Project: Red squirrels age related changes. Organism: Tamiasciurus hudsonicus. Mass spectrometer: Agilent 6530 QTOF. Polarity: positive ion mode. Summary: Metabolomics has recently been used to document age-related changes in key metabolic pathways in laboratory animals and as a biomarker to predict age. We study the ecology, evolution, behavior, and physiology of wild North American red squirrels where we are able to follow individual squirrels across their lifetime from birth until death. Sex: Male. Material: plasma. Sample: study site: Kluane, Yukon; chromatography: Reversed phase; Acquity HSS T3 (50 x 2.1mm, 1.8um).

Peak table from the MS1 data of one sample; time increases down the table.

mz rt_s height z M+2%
389.198 1041 3.1e3 - -
227.164 1042 3.1e3 - -
213.149 1043 8.5e3 1 -
235.134 1043 7.5e3 1 -
347.185 1045 4.7e3 1 -
340.212 1045 3.6e3 1 -
300.200 1048 1.7e4 1 9
311.187 1049 1.8e4 1 -
223.167 1049 1.2e4 - -
230.248 1049 7.9e3 - -
201.184 1049 5.8e3 1 -
183.174 1049 4.0e3 1 -
477.216 1049 3.6e3 1 -
451.232 1049 3.3e3 1 -
294.636 1049 4.0e3 - -
279.194 1050 4.3e3 - -
273.105 1050 5.8e3 - -
143.963 1051 7.2e3 - -
134.566 1051 4.1e3 - -
149.060 1052 1.1e4 - -
572.297 1052 3.7e3 - -
158.055 1053 1.3e4 2 -
279.055 1053 5.6e3 1 -
234.589 1053 5.4e3 - -
321.242 1053 6.8e3 1 -
217.086 1053 4.2e3 - -
303.231 1053 3.5e3 1 -
193.124 1054 3.2e3 - -
143.961 1054 7.0e3 - -
317.178 1055 6.3e3 - -
277.181 1055 6.1e3 - -
249.149 1056 3.5e3 1 -
290.269 1057 9.7e3 - -
274.275 1058 3.7e3 - -
390.286 1058 1.5e4 1 -
269.670 1058 4.1e3 - -
311.219 1059 1.7e4 1 -
271.227 1059 9.8e3 - -
253.216 1059 6.5e3 1 -
331.227 1059 5.6e3 1 -
508.267 1060 6.3e3 1 19
255.160 1060 3.5e3 - -
143.959 1061 6.9e3 - -
400.269 1062 4.5e3 - -
550.314 1063 1.8e4 1 -
251.163 1063 1.1e4 - -
172.170 1063 1.8e4 1 -
294.635 1063 3.5e3 - -
345.171 1063 3.1e3 - -
307.187 1064 8.0e3 1 -
377.197 1064 4.1e3 1 -
194.148 1064 3.6e3 - -
249.182 1065 5.9e3 - -
347.194 1065 4.4e3 - -
142.968 1067 4.0e3 - -
449.216 1069 1.0e4 1 -
279.101 1070 5.1e3 1 -
295.193 1070 7.3e3 1 -
317.184 1071 5.4e3 - -
590.311 1071 4.0e3 1 -
527.287 1071 3.2e3 - -
351.253 1071 1.1e4 1 -
549.270 1071 8.0e3 - -
273.180 1071 4.4e3 1 -
230.249 1073 1.2e4 1 -
389.228 1074 3.2e3 - -
347.218 1074 5.1e3 1 -
405.227 1075 6.1e3 - -
223.132 1076 6.5e3 - -
385.201 1076 4.9e3 1 -
143.993 1076 3.1e3 - -
572.297 1077 1.8e4 1 -
294.635 1077 1.8e4 - -
143.961 1077 7.5e3 - -
302.622 1077 5.5e3 1 -
271.134 1078 3.6e3 - -
291.158 1079 1.4e4 - -
269.175 1079 7.1e3 - -
344.228 1079 4.3e3 - -
249.155 1079 3.1e3 - -
221.152 1080 4.1e3 - -
403.214 1080 4.1e3 - -
529.313 1081 1.1e4 1 -
820.581 1082 1.2e4 2 -
335.253 1082 3.2e3 - -
820.829 1082 1.3e4 2 -
824.572 1082 1.1e4 2 -
824.821 1082 1.0e4 2 -
820.330 1082 8.0e3 - -
824.321 1082 6.0e3 - -
828.564 1082 5.2e3 2 -
828.313 1082 4.3e3 2 -
493.278 1082 3.9e3 1 -
660.056 1082 3.9e3 - -
519.329 1083 7.5e3 1 -
409.256 1083 6.8e3 1 -
368.279 1083 5.5e3 - -
479.336 1083 4.3e3 - -
333.203 1083 3.9e3 1 -
568.325 1083 3.4e3 - -
